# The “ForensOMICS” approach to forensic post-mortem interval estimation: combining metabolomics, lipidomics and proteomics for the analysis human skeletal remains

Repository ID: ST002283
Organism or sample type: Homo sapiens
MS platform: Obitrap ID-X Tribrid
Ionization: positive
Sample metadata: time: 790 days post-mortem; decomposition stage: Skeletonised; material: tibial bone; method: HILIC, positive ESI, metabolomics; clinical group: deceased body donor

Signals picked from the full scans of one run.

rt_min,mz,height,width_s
2.01,211.1326,9.8e4,5
2.02,227.1831,2.1e5,6
2.02,761.0316,1.3e5,4
2.02,496.3839,1.2e5,3
2.02,535.8356,9.2e4,4
2.03,543.3878,1.5e5,7
2.03,475.3499,1.5e5,5
2.04,557.7271,2.4e5,8
2.04,540.4094,1.3e5,3
2.04,172.1328,8.6e4,6
2.05,779.5486,3.0e5,8
2.05,540.3860,2.3e5,11
2.05,266.1722,2.1e5,6
2.05,277.2268,1.4e5,6
2.05,385.2020,1.0e5,4
2.06,518.6982,1.9e5,7
2.06,548.0485,1.6e5,7
2.06,584.4362,1.2e5,2
2.06,570.4198,7.7e4,3
2.06,346.2767,6.9e4,10
2.06,331.2476,6.8e4,4
2.07,719.5012,2.8e5,13
2.07,557.3912,2.2e5,3
2.07,300.2164,1.8e5,7
2.07,370.2951,1.6e5,6
2.07,235.1172,9.1e4,4
2.07,252.1438,7.3e4,4
2.07,128.0703,6.9e4,5
2.08,572.0669,3.1e5,4
2.08,586.7422,1.5e5,9
2.08,245.1279,1.2e5,3
2.08,269.0914,9.2e4,2
2.08,948.7177,8.5e4,3
2.08,297.2415,8.2e4,3
2.09,569.7367,3.4e5,5
2.09,741.5145,3.3e5,6
2.09,256.1903,3.2e5,3
2.09,533.3735,2.2e5,2
2.09,785.5403,1.8e5,5
2.09,763.5278,1.7e5,6
2.09,400.2905,1.4e5,3
2.09,223.1534,1.3e5,4
2.09,332.3306,1.2e5,3
2.09,512.3784,1.0e5,3
2.09,284.1696,8.5e4,5
2.10,556.4046,1.8e5,3
2.10,602.0887,1.5e5,7
2.10,631.1057,1.1e5,5
2.10,578.9197,1.1e5,3
2.10,124.0389,1.0e5,6
2.10,102.0910,8.4e4,5
2.11,601.7525,2.9e5,3
2.11,587.4122,2.1e5,2
2.11,215.1249,2.0e5,6
2.11,327.0073,2.0e5,3
2.11,577.3986,1.8e5,4
2.11,529.7042,1.8e5,3
2.11,377.2181,1.6e5,6
2.11,328.1958,1.3e5,6
2.11,216.1588,1.3e5,6
2.11,542.3887,9.6e4,3
2.11,601.3741,9.4e4,6
2.11,367.2690,9.2e4,5
2.12,212.1640,3.3e5,8
2.12,562.7248,2.0e5,5
2.12,616.4295,1.7e5,5
2.12,573.7314,1.4e5,3
2.12,283.1897,1.2e5,7
2.12,230.1745,8.9e4,9
2.12,256.1286,7.9e4,6
2.13,904.6900,3.1e5,2
2.13,732.5097,2.7e5,2
2.13,250.1431,2.7e5,3
2.13,853.5379,2.5e5,3
2.13,372.2227,2.4e5,3
2.13,622.9452,2.4e5,3
2.13,600.4303,2.0e5,4
2.13,644.4567,2.0e5,4
2.13,544.3803,1.7e5,2
2.13,640.5344,1.5e5,4
2.14,977.1651,3.5e5,2
2.14,729.8286,2.8e5,5
2.14,559.0567,2.4e5,3
2.14,776.5353,2.2e5,3
2.14,569.8944,2.0e5,2
2.14,807.5526,1.9e5,3
2.14,999.1795,1.9e5,2
2.14,603.0819,1.8e5,3
2.14,581.1517,1.7e5,4
2.14,103.0750,1.7e5,4
2.14,588.4057,1.5e5,3
2.14,799.0495,1.5e5,2
2.14,295.1518,1.4e5,8
2.14,740.5079,1.4e5,3
2.14,725.8353,1.3e5,2
2.14,592.0762,9.6e4,7
2.15,715.1531,3.2e5,3
2.15,744.5032,2.2e5,2
2.15,730.4979,2.1e5,2
2.15,193.1429,2.1e5,5
2.15,559.1381,2.0e5,2
2.15,745.1722,2.0e5,2
2.15,281.1953,1.9e5,5
2.15,580.9002,1.8e5,2
2.15,769.1912,1.6e5,2
2.15,236.1276,1.6e5,3
2.15,202.1434,1.1e5,2
2.15,279.2312,9.0e4,10
2.15,783.1987,8.2e4,4
2.15,117.0907,7.7e4,4
2.16,222.1119,1.5e5,3
2.16,255.1585,1.5e5,4
2.17,198.1484,2.6e5,3
2.17,302.2318,2.1e5,3
2.17,348.2738,1.5e5,5
2.17,199.1073,1.2e5,14
2.17,188.1276,9.7e4,4
2.17,328.1860,9.1e4,5
2.17,289.1540,9.0e4,2
2.17,335.2210,7.5e4,5
2.17,285.2054,6.4e4,3
2.18,330.2380,3.1e5,3
2.18,325.2213,2.2e5,3
2.18,391.2304,2.0e5,2
2.18,342.2482,1.8e5,5
2.18,347.2037,1.7e5,3
2.18,273.1303,1.5e5,3
2.18,275.1383,1.4e5,4
2.18,324.2139,1.3e5,2
2.18,267.1211,1.3e5,3
2.18,195.1375,1.2e5,5
2.18,325.1983,1.2e5,3
2.18,180.1014,1.1e5,3
2.18,258.1693,9.8e4,6
2.18,558.8879,8.7e4,4
2.18,284.2213,8.0e4,2
2.18,245.1278,7.8e4,3
2.18,293.2104,7.3e4,5
2.19,670.4008,1.7e5,4
2.19,369.2251,1.5e5,3
2.19,367.2092,1.5e5,6
2.19,393.2249,1.4e5,6
2.19,710.3930,1.4e5,3
2.19,287.1594,1.3e5,3
2.19,298.1853,1.2e5,5
2.19,165.1117,1.1e5,3
2.19,384.2228,1.1e5,3
2.19,369.2482,1.0e5,3
2.19,283.1512,9.9e4,5
2.19,428.2484,9.2e4,3
2.19,309.2054,8.8e4,5
2.19,324.1524,7.6e4,5
2.19,251.0997,7.6e4,3
2.19,121.9658,7.5e4,15
2.19,403.1947,7.4e4,2
2.19,187.1072,7.2e4,2
2.19,277.2154,7.2e4,3
2.19,395.1744,7.0e4,2
2.19,243.1122,6.4e4,3
2.19,167.1062,6.4e4,6
2.20,229.1177,3.3e5,3
2.20,283.1047,1.5e5,3
2.20,197.0916,1.4e5,3
2.20,340.3570,1.3e5,3
2.20,430.3004,1.2e5,3
2.20,386.2386,9.7e4,4
2.20,302.1703,9.0e4,4
2.20,616.9588,8.5e4,12
2.20,270.1903,8.3e4,3
2.20,472.2748,6.6e4,6
2.21,314.2166,2.6e5,4
2.21,253.1639,1.8e5,4
2.21,195.1123,6.6e4,7
2.22,270.1442,2.6e5,6
2.22,696.3777,2.1e5,3
2.22,297.1901,1.2e5,3
2.22,342.2119,1.2e5,4
2.22,217.0966,1.1e5,3
2.22,338.1931,1.0e5,4
2.22,316.2109,9.0e4,4
2.22,336.1524,8.9e4,6
2.22,235.1169,8.5e4,3
2.22,184.1327,8.4e4,6
2.22,231.1122,6.5e4,2
2.22,197.1279,6.4e4,6
2.23,217.1064,3.4e5,3
2.23,284.3305,2.9e5,3
2.23,656.3853,2.7e5,3
2.23,242.2837,2.1e5,7
2.23,245.1355,2.1e5,5
2.23,402.2694,1.9e5,3
2.23,342.3726,1.9e5,5
2.23,400.2538,1.8e5,3
2.23,314.1704,1.4e5,6
2.23,528.4053,1.4e5,10
2.23,590.0967,1.1e5,3
2.23,167.1174,9.5e4,5
2.23,793.0629,9.5e4,7
2.23,239.0809,9.3e4,3
2.23,817.6425,8.6e4,25
